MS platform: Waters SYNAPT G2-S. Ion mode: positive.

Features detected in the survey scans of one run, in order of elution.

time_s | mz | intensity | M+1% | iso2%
476 | 144.065 | 1.2e3 | - | -
476 | 217.070 | 1.1e3 | - | -
476 | 156.077 | 1.1e3 | - | -
476 | 110.071 | 9.9e2 | - | -
476 | 171.076 | 6.8e2 | - | -
476 | 328.185 | 6.4e2 | - | -
476 | 144.102 | 6.2e2 | - | -
476 | 256.117 | 6.1e2 | - | -
476 | 115.039 | 5.7e2 | - | -
476 | 542.254 | 5.1e2 | - | -
476 | 272.111 | 4.8e2 | - | -
476 | 452.205 | 3.8e2 | - | -
477 | 183.065 | 1.4e3 | - | -
477 | 284.330 | 1.4e3 | - | -
477 | 165.054 | 1.2e3 | - | -
477 | 304.153 | 1.2e3 | 15 | -
477 | 320.169 | 6.6e2 | - | -
477 | 137.060 | 5.8e2 | - | -
477 | 381.077 | 5.2e2 | - | -
477 | 397.051 | 5.0e2 | - | -
477 | 166.086 | 4.2e2 | - | -
477 | 280.138 | 3.7e2 | - | -
478 | 145.049 | 1.0e3 | - | -
478 | 376.124 | 6.3e2 | - | -
478 | 330.081 | 5.7e2 | - | -
479 | 351.175 | 1.9e3 | 23 | -
479 | 473.176 | 1.6e3 | 16 | -
479 | 333.164 | 8.9e2 | - | -
479 | 527.156 | 8.3e2 | - | -
479 | 323.127 | 7.7e2 | - | -
479 | 127.039 | 5.8e2 | - | -
479 | 325.112 | 5.5e2 | - | -
479 | 315.083 | 5.3e2 | - | -
479 | 313.113 | 5.3e2 | - | -
479 | 309.145 | 5.0e2 | - | -
479 | 543.130 | 4.9e2 | - | -
480 | 384.150 | 1.4e3 | - | -
480 | 204.086 | 6.3e2 | - | -
480 | 172.096 | 4.9e2 | - | -
481 | 313.139 | 1.3e3 | 28 | -
481 | 134.045 | 6.8e2 | - | -
481 | 141.018 | 5.4e2 | - | -
481 | 623.122 | 5.3e2 | - | -
481 | 385.148 | 5.1e2 | - | -
481 | 158.055 | 4.3e2 | - | -
481 | 771.360 | 3.6e2 | - | -
481 | 367.150 | 3.6e2 | - | -
482 | 177.039 | 1.7e3 | - | -
482 | 237.134 | 1.1e3 | - | -
482 | 122.071 | 1.1e3 | - | -
482 | 391.026 | 1.0e3 | - | -
482 | 370.135 | 1.0e3 | - | -
482 | 267.109 | 1.0e3 | - | -
482 | 430.169 | 9.8e2 | - | -
482 | 376.195 | 8.7e2 | - | -
482 | 329.047 | 8.4e2 | - | -
482 | 375.053 | 7.9e2 | - | -
482 | 295.103 | 4.6e2 | - | -
482 | 281.124 | 4.3e2 | - | -
482 | 295.128 | 4.2e2 | - | -
482 | 154.086 | 3.9e2 | - | -
483 | 384.114 | 1.4e3 | - | -
483 | 159.076 | 9.2e2 | - | -
483 | 270.063 | 6.9e2 | - | -
483 | 347.071 | 5.5e2 | - | -
483 | 348.071 | 4.7e2 | - | -
483 | 100.039 | 4.0e2 | - | -
483 | 241.120 | 3.9e2 | - | -
484 | 205.081 | 1.5e3 | - | -
484 | 140.034 | 1.2e3 | - | -
484 | 195.113 | 8.2e2 | - | -
484 | 323.159 | 7.9e2 | - | -
484 | 475.105 | 7.4e2 | - | -
484 | 178.950 | 6.8e2 | - | -
484 | 256.092 | 6.4e2 | - | -
484 | 122.024 | 6.3e2 | - | -
484 | 281.110 | 5.2e2 | - | -
486 | 240.086 | 1.6e3 | - | -
486 | 304.150 | 1.4e3 | - | -
486 | 355.073 | 1.4e3 | - | -
486 | 114.066 | 1.2e3 | - | -
486 | 491.079 | 1.0e3 | - | -
486 | 343.063 | 6.2e2 | - | -
487 | 350.180 | 1.7e3 | - | -
487 | 183.065 | 1.6e3 | - | -
487 | 236.149 | 7.8e2 | - | -
487 | 233.113 | 7.1e2 | - | -
487 | 253.154 | 6.7e2 | - | -
487 | 376.121 | 6.6e2 | - | -
487 | 166.086 | 6.3e2 | - | -
487 | 268.128 | 5.6e2 | - | -
487 | 275.068 | 4.9e2 | - | -
487 | 292.139 | 3.8e2 | - | -
487 | 260.112 | 3.8e2 | - | -
488 | 165.054 | 1.6e3 | 18 | -
488 | 330.081 | 1.1e3 | - | -
488 | 162.076 | 1.0e3 | - | -
488 | 244.092 | 1.0e3 | - | -
488 | 397.051 | 8.1e2 | - | -
488 | 154.049 | 7.8e2 | - | -
